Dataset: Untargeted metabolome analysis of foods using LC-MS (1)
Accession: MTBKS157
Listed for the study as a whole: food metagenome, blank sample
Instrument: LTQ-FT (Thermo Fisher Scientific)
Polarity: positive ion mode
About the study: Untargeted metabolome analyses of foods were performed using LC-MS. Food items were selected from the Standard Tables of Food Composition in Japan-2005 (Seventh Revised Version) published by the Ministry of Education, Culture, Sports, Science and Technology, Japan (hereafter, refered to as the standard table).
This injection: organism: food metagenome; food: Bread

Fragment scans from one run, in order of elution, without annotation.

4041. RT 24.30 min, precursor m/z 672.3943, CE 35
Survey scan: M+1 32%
380.113[40]
384.211[5]
409.467[5]
417.695[5]
440.779[8]
484.368[10]
533.981[25]
625.402[9]
626.210[100]
636.547[10]
653.439[70]

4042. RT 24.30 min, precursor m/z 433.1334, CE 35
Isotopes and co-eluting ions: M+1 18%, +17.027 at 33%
185.218[5]
235.197[6]
243.000[3]
252.901[10]
255.183[4]
271.037[100]
284.818[4]
288.812[7]
300.168[4]
300.835[7]
337.021[4]
348.383[11]
356.260[3]
379.010[8]
415.017[20]
417.875[13]
423.879[6]
426.515[8]

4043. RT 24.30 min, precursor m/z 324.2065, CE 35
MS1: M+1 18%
212.139[3]
268.154[100]

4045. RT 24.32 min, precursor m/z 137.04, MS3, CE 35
137.099[100]

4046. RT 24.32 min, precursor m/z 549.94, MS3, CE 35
365.432[8]
437.407[21]
450.494[13]
456.306[10]
487.190[9]
487.901[17]
489.222[8]
493.291[43]
506.302[12]
512.249[26]
519.468[11]
520.715[7]
528.696[7]
529.603[7]
532.540[7]
534.984[31]
538.172[100]
540.613[50]

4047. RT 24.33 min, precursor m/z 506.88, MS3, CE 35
194.783[14]
226.011[14]
251.302[14]
413.355[18]
436.775[29]
458.417[25]
459.215[20]
464.278[30]
468.708[30]
485.067[18]
485.794[22]
487.103[24]
491.811[85]
494.846[50]
495.463[38]
497.549[100]
498.284[37]
500.781[65]

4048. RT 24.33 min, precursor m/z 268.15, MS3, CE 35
212.122[100]
252.163[8]

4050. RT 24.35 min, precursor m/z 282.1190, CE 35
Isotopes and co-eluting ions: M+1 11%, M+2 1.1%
135.971[100]
137.060[90]
247.256[3]
265.205[4]

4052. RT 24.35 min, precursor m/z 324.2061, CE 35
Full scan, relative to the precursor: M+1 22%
212.150[3]
268.133[100]

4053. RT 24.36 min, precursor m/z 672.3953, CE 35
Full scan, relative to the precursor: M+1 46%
343.095[12]
375.716[11]
407.091[100]
612.386[12]

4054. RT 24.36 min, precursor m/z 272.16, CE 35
127.004[20]
154.892[100]
215.095[3]
225.843[21]
227.188[3]
254.051[65]
255.154[12]

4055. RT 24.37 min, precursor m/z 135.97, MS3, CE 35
93.876[100]
127.800[36]

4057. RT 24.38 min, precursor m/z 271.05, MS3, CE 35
165.063[12]
192.960[4]
225.025[8]
234.961[3]
243.176[27]
253.099[100]

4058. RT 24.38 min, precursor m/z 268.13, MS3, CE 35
212.061[100]
252.122[7]

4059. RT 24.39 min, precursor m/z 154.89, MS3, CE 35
70.018[6]
126.974[100]

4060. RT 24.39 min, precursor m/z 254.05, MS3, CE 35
123.140[3]
154.990[11]
168.079[2]
192.912[2]
194.044[2]
218.160[3]
225.852[100]
236.009[11]

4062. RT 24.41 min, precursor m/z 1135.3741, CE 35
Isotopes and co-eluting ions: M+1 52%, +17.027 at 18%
719.462[37]
731.567[100]
736.078[99]
1115.099[25]

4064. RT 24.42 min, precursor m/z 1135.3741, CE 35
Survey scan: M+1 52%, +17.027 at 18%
450.856[100]

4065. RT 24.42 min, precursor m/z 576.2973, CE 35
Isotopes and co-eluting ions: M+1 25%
234.092[10]
299.008[18]
305.187[8]
323.160[4]
325.018[22]
343.142[12]
374.288[10]
392.082[25]
394.193[18]
402.276[12]
412.212[45]
430.258[77]
522.269[5]
523.305[5]
536.416[4]
540.352[15]
541.429[7]
558.284[100]

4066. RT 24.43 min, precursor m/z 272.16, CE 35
126.997[20]
154.987[100]
215.186[5]
225.821[23]
254.043[55]
255.200[11]

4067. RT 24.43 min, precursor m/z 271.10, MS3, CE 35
165.012[23]
182.965[4]
193.095[2]
198.996[5]
207.163[3]
210.975[6]
213.182[6]
224.973[8]
235.121[2]
243.005[29]
252.972[100]

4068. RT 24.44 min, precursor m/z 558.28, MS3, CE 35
216.019[21]
287.187[77]
297.437[19]
341.379[9]
359.455[39]
374.317[100]
394.398[17]
412.610[19]
424.669[15]
427.351[14]
470.265[15]
478.940[18]
523.578[13]
539.951[78]
540.561[9]
541.536[31]

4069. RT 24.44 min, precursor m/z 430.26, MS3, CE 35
272.228[12]
281.035[3]
298.432[3]
299.122[9]
317.248[8]
343.363[3]
367.361[2]
383.958[14]
385.114[6]
394.225[24]
402.269[16]
412.240[100]

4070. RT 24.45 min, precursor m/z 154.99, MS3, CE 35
69.954[8]
126.986[100]

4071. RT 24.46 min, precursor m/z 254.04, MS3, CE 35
155.052[14]
165.272[3]
194.223[7]
225.958[100]
236.145[5]

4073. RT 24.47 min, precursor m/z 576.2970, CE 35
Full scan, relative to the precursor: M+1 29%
234.208[16]
299.089[14]
305.064[8]
325.172[32]
343.112[16]
367.019[5]
374.194[11]
384.109[5]
392.181[31]
394.138[20]
402.228[12]
412.134[51]
430.178[98]
523.195[11]
540.413[17]
541.314[6]
558.376[100]
559.359[5]

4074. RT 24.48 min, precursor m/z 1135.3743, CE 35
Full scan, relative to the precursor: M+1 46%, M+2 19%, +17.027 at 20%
763.340[19]
810.361[25]
870.512[71]
994.557[30]
1076.862[100]

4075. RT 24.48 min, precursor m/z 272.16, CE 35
127.004[16]
155.013[100]
215.078[5]
225.834[21]
227.142[3]
244.045[2]
254.061[62]
255.161[15]

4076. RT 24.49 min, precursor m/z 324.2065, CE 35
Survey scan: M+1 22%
212.112[3]
268.159[100]
306.136[2]

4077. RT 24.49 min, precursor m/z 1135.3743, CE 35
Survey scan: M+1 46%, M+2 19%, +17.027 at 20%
615.432[20]
782.610[100]

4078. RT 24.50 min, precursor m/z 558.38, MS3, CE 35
198.226[4]
244.260[11]
254.220[5]
287.184[18]
325.178[7]
339.224[9]
355.254[8]
374.297[59]
412.138[19]
427.158[6]
470.379[7]
512.789[4]
522.499[11]
523.402[25]
528.373[5]
530.446[4]
540.254[100]
541.288[13]

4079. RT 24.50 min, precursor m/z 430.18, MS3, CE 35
246.098[3]
253.979[3]
271.216[4]
272.097[4]
299.090[12]
317.174[15]
343.108[3]
349.171[3]
384.725[3]
394.023[16]
402.458[12]
412.229[100]

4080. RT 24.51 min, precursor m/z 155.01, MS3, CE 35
126.912[100]

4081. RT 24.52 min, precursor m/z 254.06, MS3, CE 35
127.100[2]
140.005[2]
155.064[15]
184.228[5]
194.061[11]
208.396[4]
225.947[100]
236.031[5]

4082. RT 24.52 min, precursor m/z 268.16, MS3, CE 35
212.069[100]
252.243[8]

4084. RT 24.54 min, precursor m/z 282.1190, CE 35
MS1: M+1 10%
135.934[100]

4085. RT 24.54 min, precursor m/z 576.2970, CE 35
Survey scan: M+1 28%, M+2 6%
234.121[22]
254.181[5]
298.969[22]
305.089[17]
325.211[28]
343.164[11]
367.200[6]
374.169[14]
384.103[6]
392.195[46]
394.165[19]
402.311[18]
412.172[54]
430.253[100]
523.288[10]
540.373[11]
541.451[4]
558.332[100]

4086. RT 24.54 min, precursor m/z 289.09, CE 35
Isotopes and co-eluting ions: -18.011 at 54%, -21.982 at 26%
170.975[2]
185.049[4]
189.091[100]
225.030[2]
234.160[5]
243.071[2]
271.143[55]
279.766[52]

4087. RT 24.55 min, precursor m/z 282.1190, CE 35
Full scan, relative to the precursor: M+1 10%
136.072[14]
137.034[11]
137.998[4]
152.023[26]
249.006[53]
265.264[4]
266.945[100]

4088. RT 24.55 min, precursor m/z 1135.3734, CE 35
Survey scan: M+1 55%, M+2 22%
479.181[100]
501.887[100]
1117.550[90]

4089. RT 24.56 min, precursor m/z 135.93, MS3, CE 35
136.099[100]

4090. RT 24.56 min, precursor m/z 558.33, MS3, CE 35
170.183[7]
199.070[6]
215.858[15]
227.000[5]
287.220[16]
299.045[10]
325.215[7]
338.954[5]
343.377[11]
357.427[5]
374.257[100]
412.257[18]
430.179[8]
522.203[22]
523.285[36]
530.502[5]
540.324[87]
541.193[14]

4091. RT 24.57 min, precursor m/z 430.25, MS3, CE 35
199.277[4]
246.170[4]
254.320[6]
298.970[11]
343.355[7]
367.313[7]
393.985[9]
402.336[11]
412.182[100]

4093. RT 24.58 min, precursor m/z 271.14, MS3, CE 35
136.695[11]
152.776[7]
171.235[9]
175.959[6]
181.275[4]
185.045[4]
195.087[10]
209.213[3]
211.095[6]
213.154[15]
223.472[10]
225.314[12]
227.141[7]
235.222[4]
241.253[7]
242.981[100]
253.369[14]

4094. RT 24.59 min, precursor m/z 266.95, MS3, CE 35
113.778[12]
189.061[18]
238.688[30]
239.313[12]
249.136[100]

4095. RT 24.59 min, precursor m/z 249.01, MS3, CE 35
130.878[37]
149.079[70]
165.100[4]
230.964[100]

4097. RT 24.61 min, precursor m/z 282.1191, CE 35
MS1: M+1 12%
136.025[100]

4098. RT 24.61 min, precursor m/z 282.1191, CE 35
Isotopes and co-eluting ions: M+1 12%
135.952[5]
137.110[3]
152.013[9]
249.008[62]
266.873[100]

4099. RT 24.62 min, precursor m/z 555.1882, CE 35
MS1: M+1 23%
243.080[4]
289.246[100]
339.188[2]
393.027[4]
429.017[12]
438.654[4]
454.933[3]
508.965[4]
511.970[8]
537.045[9]
543.781[10]
545.373[3]
546.678[23]

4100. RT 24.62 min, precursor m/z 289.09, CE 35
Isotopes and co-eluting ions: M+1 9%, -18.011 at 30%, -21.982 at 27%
171.172[5]
185.205[2]
188.974[100]
271.167[89]
279.891[19]

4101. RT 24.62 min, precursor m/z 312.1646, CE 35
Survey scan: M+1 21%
179.966[18]
196.990[2]
249.100[100]
267.099[15]
271.065[3]
276.107[4]
295.187[12]

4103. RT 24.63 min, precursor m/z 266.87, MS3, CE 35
84.995[17]
86.756[9]
248.903[100]

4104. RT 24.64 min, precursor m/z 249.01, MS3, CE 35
130.953[58]
148.987[96]
213.120[2]
231.026[100]

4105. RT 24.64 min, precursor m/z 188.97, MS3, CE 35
124.975[100]

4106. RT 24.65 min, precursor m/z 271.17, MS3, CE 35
215.351[100]
243.118[26]

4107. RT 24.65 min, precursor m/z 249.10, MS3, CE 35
85.920[30]
130.793[40]
136.190[4]
149.138[56]
231.038[100]

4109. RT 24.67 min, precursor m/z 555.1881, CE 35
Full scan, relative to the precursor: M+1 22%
289.159[100]
374.942[5]
383.972[2]
404.203[2]
455.262[2]
467.330[3]
470.879[4]
484.330[2]
499.707[3]
502.277[3]
518.362[13]
520.290[8]
527.748[10]
537.200[9]
543.873[4]
545.898[23]

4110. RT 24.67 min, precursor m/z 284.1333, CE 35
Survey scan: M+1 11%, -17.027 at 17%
152.057[9]
249.064[64]
266.871[100]

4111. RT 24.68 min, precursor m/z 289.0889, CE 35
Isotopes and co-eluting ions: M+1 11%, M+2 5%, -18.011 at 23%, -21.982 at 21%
188.983[100]
260.807[3]
271.063[74]

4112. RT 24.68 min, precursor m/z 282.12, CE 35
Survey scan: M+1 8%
135.941[100]
149.957[16]

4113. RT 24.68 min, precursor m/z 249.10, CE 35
114.911[5]
130.943[36]
149.030[83]
173.009[14]
175.000[2]
230.983[100]

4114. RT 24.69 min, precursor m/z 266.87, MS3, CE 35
194.185[37]
207.825[100]
248.904[41]

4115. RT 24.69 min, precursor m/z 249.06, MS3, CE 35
118.923[5]
130.949[58]
135.132[3]
148.992[79]
230.983[100]

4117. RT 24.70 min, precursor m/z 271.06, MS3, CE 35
141.152[46]
181.114[7]
201.141[16]
206.949[25]
235.049[58]
243.101[100]
253.056[30]

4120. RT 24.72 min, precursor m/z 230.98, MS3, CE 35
130.924[100]
174.949[18]
200.960[3]

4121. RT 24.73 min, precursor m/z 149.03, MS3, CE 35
74.876[5]
92.834[5]
100.895[4]
113.116[2]
118.880[2]
130.835[100]

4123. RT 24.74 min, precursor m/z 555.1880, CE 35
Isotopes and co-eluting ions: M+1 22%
289.159[100]
411.163[3]
456.456[3]
503.786[3]
506.761[2]
515.047[6]
517.935[3]
521.576[3]
522.586[5]
536.620[5]
537.331[4]
541.291[2]
546.469[8]

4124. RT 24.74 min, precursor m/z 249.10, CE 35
114.969[4]
130.979[53]
149.004[78]
173.002[13]
230.922[100]

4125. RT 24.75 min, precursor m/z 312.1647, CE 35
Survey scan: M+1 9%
179.988[5]
197.092[3]
249.092[100]
267.065[17]
270.911[3]
276.985[5]
294.109[5]
295.083[48]
303.322[2]

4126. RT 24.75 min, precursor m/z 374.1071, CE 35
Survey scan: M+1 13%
124.026[5]
180.105[11]
198.085[100]
356.251[4]
359.209[3]

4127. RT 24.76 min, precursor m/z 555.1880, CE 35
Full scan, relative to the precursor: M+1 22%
289.167[100]
290.216[70]
342.048[17]
393.228[19]
424.230[20]
457.074[27]
477.373[22]
482.494[19]
494.245[22]
494.913[28]
507.208[13]
519.628[11]
522.900[37]
532.166[44]
534.875[12]
538.357[22]
542.234[29]
544.375[33]

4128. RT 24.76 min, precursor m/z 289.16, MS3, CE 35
170.766[10]
188.978[100]
271.160[41]

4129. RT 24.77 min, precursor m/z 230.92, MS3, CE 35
74.968[5]
82.978[3]
84.907[6]
86.927[5]
113.074[3]
130.959[100]
171.081[5]
174.987[37]
213.136[6]

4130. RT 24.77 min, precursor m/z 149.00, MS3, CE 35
74.835[15]
84.961[3]
93.020[3]
130.878[100]
